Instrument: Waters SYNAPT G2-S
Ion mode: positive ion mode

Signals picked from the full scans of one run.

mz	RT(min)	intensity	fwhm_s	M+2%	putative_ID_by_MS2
663.451	1.20	8.1e5	14	-	Tris(2,4-di-tert-butylphenyl)phosphate, C42H63O4P [M+H]+
721.504	1.20	7.4e5	14	10
701.407	1.20	2.9e5	17	-
430.242	1.26	3.2e5	17	-
385.273	1.35	1.5e5	14	-
119.086	1.35	8.5e4	22	-
611.353	1.35	3.0e4	22	-
133.086	1.35	2.3e4	22	-
283.175	1.35	1.6e4	22	-
177.112	1.35	1.3e4	22	-
767.489	1.41	2.9e4	30	-
769.466	1.49	4.7e4	12	-
282.279	1.49	2.9e4	21	-
165.048	1.49	2.7e4	16	-
309.220	1.49	1.7e4	30	-
271.060	1.55	4.7e4	12	-
360.361	1.55	2.7e4	17	-
442.331	1.55	1.6e4	17	-
255.065	1.62	1.7e5	16	-
304.299	1.62	1.5e5	16	-
472.340	1.62	1.8e4	21	-
397.309	1.62	1.3e4	30	-
833.585	1.70	9.2e5	18	-
842.502	1.70	4.2e4	21	-
393.314	1.70	1.8e4	30	-
778.535	1.76	2.1e5	23	-
476.281	1.76	2.3e4	35	-
766.532	1.76	2.2e4	48	-
744.551	1.76	1.5e4	21	-
496.338	1.85	7.1e6	14	-	LPC 16:0, C24H50NO7P [M+H]+
478.327	1.85	6.2e5	14	-
184.073	1.85	5.2e5	13	-
502.328	1.85	1.5e5	14	-
353.247	1.85	1.3e5	30	-
547.355	1.85	4.8e4	30	-
371.257	1.85	3.8e4	35	-
784.488	1.85	2.5e4	30	-
385.273	1.85	2.4e4	18	-
623.501	1.85	2.1e4	18	-
399.325	1.85	2.0e4	13	-
411.324	1.85	1.7e4	21	-
201.164	1.85	1.3e4	34	-
413.303	1.91	1.4e4	21	-
124.059	1.91	1.3e4	34	-
497.303	2.00	1.1e5	25	-
480.276	2.06	6.0e6	18	9
462.266	2.06	4.4e6	18	-	C26H40NO4S+
496.271	2.06	2.1e6	21	-	C26H42NO6S+
498.285	2.06	9.9e5	18	6
478.260	2.06	9.3e5	30	-	C26H40NO5S+
337.252	2.06	6.3e5	18	-
460.250	2.06	5.1e5	25	-
355.262	2.06	2.9e5	18	3
335.236	2.06	2.1e5	39	-
319.241	2.06	1.9e5	18	-
450.266	2.06	1.8e5	21	4
126.022	2.06	1.4e5	21	-
515.312	2.06	7.1e4	25	9
317.226	2.06	6.5e4	21	-
165.070	2.06	5.3e4	18	-
223.148	2.06	4.3e4	18	-
128.062	2.06	4.1e4	21	-
141.070	2.06	3.7e4	21	-
309.257	2.06	3.3e4	18	-
179.085	2.06	3.1e4	18	-
152.062	2.06	2.9e4	21	-
235.148	2.06	2.9e4	21	-
153.069	2.06	2.9e4	25	-
452.279	2.06	2.8e4	18	-
241.158	2.06	2.5e4	18	-
178.077	2.06	2.5e4	18	-
314.142	2.06	2.4e4	21	-
155.085	2.06	2.3e4	21	-
169.101	2.06	2.3e4	21	-
161.132	2.06	2.2e4	21	-
168.081	2.06	2.1e4	21	-
193.101	2.06	2.1e4	18	-
181.101	2.06	2.0e4	21	-
195.116	2.06	2.0e4	21	-
300.126	2.06	2.0e4	21	-
167.085	2.06	1.8e4	21	-
263.179	2.06	1.8e4	18	-
142.077	2.06	1.7e4	21	-
249.163	2.06	1.7e4	18	-
129.069	2.06	1.6e4	21	-
253.158	2.06	1.5e4	21	-
378.172	2.06	1.5e4	21	-
291.210	2.06	1.4e4	18	-
166.075	2.06	1.3e4	18	-
288.126	2.06	1.3e4	21	-
207.116	2.06	1.2e4	18	-
175.112	2.06	1.2e4	21	-
552.237	2.12	4.7e5	21	-
514.282	2.12	1.1e5	16	-
536.262	2.12	1.0e5	21	-
572.334	2.12	4.9e4	16	-
411.249	2.12	1.6e4	16	-
590.192	2.20	4.7e4	21	-
476.245	2.20	3.7e4	21	-
574.218	2.20	3.2e4	21	-
518.253	2.20	1.2e4	65	-
513.297	2.27	1.3e5	30	-
123.055	2.27	1.1e5	30	-
394.148	2.27	7.6e4	17	-
832.581	2.27	3.9e4	48	-	C48H82NO8P [M+H]+
410.180	2.27	3.7e4	17	-
332.330	2.27	2.7e4	39	-
267.145	2.27	1.9e4	30	-
550.221	2.27	1.5e4	35	-
304.299	2.27	1.5e4	35	-
136.039	2.27	1.3e4	23	-
564.357	2.27	1.3e4	23	-
585.285	2.27	1.2e4	12	-
629.314	2.27	1.2e4	12	-
250.093	2.35	8.2e4	23	-
136.062	2.35	6.3e4	26	-
696.434	2.35	1.4e4	17	-
740.461	2.35	1.3e4	21	-
784.487	2.41	1.4e4	18	-
480.367	2.50	7.3e4	21	-
285.098	2.50	2.7e4	35	-
502.257	2.50	1.6e4	150	-
684.200	2.50	1.3e4	48	-
494.255	2.56	3.2e4	39	-
534.227	2.56	1.7e4	39	-
592.208	2.62	1.0e5	44	22
576.234	2.62	7.3e4	39	17
536.243	2.70	8.3e4	145	15
539.281	2.70	5.4e4	196	-
466.267	2.70	4.6e4	39	4
518.232	2.70	2.1e4	176	-
448.250	2.70	1.2e4	21	-
574.350	2.77	2.5e5	39	9
429.239	2.77	3.8e4	47	-
462.266	2.85	8.1e6	132	14	C26H40NO4S+
337.252	2.85	1.5e6	52	3	C24H33O+
319.242	2.85	5.2e5	48	3
209.132	2.85	3.0e5	30	-
227.143	2.85	1.1e5	44	-
179.085	2.85	8.7e4	21	-
165.070	2.85	7.7e4	26	-
141.070	2.85	6.3e4	52	-
183.117	2.85	5.7e4	48	-
462.566	2.85	5.3e4	21	-
128.062	2.85	5.1e4	60	-
152.062	2.85	5.0e4	26	-
178.077	2.85	4.8e4	21	-
199.148	2.85	4.3e4	128	-
153.069	2.85	4.2e4	26	-
211.148	2.85	4.1e4	56	-
155.085	2.85	4.1e4	56	-
169.101	2.85	3.8e4	56	-
223.148	2.85	3.4e4	132	-
225.163	2.85	3.3e4	69	-
208.064	2.85	3.2e4	145	-
352.157	2.85	3.1e4	48	-
354.172	2.85	3.0e4	48	-
194.108	2.85	2.9e4	30	-
142.077	2.85	2.9e4	60	-
157.101	2.85	2.8e4	132	-
167.085	2.85	2.7e4	30	-
181.101	2.85	2.7e4	56	-
193.101	2.85	2.7e4	30	-
463.304	2.85	2.6e4	56	-
463.127	2.85	2.6e4	21	-
168.081	2.85	2.5e4	60	-
237.163	2.85	2.4e4	65	-
185.132	2.85	2.4e4	136	-
195.116	2.85	2.4e4	60	-
197.132	2.85	2.3e4	132	-
227.179	2.85	2.3e4	120	-
171.117	2.85	2.2e4	128	-
368.188	2.85	2.2e4	52	-
229.158	2.85	2.1e4	48	-
277.194	2.85	1.9e4	56	-
263.179	2.85	1.8e4	128	-
295.241	2.85	1.7e4	123	-
156.092	2.85	1.6e4	52	-
192.081	2.85	1.4e4	26	-
154.076	2.85	1.3e4	30	-
243.174	2.85	1.3e4	132	-
253.195	2.85	1.3e4	183	-
249.163	2.85	1.2e4	128	-
293.226	2.91	4.0e4	48	-
463.215	2.91	3.6e4	21	-
295.205	2.91	3.4e4	30	-
420.219	2.91	3.3e4	30	-
166.075	2.91	1.9e4	30	-
143.085	2.91	1.8e4	132	-
115.054	2.91	1.7e4	65	-
129.069	2.91	1.5e4	132	-
337.328	2.91	1.5e4	21	-
444.255	2.91	1.5e4	30	-
462.769	2.91	1.3e4	30	-
411.288	3.06	1.3e4	21	-
568.338	3.20	2.6e5	34	10	LPC 22:6, C30H50NO7P [M+H]+
544.338	3.26	2.5e5	34	17	LPC 20:4, C28H50NO7P [M+H]+
366.172	3.26	3.4e4	26	-
241.159	3.26	3.0e4	60	-
506.358	3.26	1.7e4	51	-
